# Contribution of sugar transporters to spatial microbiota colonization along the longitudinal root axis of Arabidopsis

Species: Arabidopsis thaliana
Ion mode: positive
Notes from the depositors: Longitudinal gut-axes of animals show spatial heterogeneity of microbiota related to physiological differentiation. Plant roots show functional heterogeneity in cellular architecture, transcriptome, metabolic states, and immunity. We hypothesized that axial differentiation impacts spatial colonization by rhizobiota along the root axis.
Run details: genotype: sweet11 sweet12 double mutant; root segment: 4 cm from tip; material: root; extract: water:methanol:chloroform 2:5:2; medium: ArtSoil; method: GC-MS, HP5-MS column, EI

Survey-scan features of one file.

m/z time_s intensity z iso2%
85.1 1207 3.9e3 - -
205.1 1207 3.0e3 - -
81.0 1207 2.7e3 - -
113.1 1207 2.7e3 - -
229.1 1207 2.6e3 - -
469.3 1207 2.5e3 1 -
297.2 1207 2.1e3 1 -
367.3 1207 1.6e3 - -
110.0 1207 1.4e3 - -
238.1 1207 1.3e3 - -
125.0 1207 1.3e3 - -
185.1 1207 4.6e3 1 13
156.0 1207 3.1e3 - -
66.9 1207 2.4e3 - -
296.2 1207 1.7e3 - -
386.2 1207 1.6e3 - -
421.1 1207 1.3e3 1 -
328.1 1207 1.3e3 - -
219.0 1207 2.1e3 - -
206.0 1207 1.5e3 - -
197.0 1209 1.4e3 - -
314.1 1210 1.3e3 - -
221.0 1220 3.5e3 - -
295.0 1220 1.5e3 - -
399.3 1228 2.8e3 1 -
242.0 1231 2.9e3 - -
314.0 1231 2.0e3 - -
361.1 1231 2.6e3 - -
243.0 1231 1.4e3 - -
156.0 1232 1.6e3 - -
389.0 1232 1.5e3 - -
373.0 1232 1.5e3 - -
451.0 1232 2.6e3 - -
355.0 1232 2.1e3 1 -
259.0 1232 1.3e3 - -
348.1 1232 2.5e3 1 22
202.1 1234 3.2e3 - -
95.1 1234 1.8e3 - -
112.1 1234 1.0e4 - -
70.1 1234 9.8e3 - -
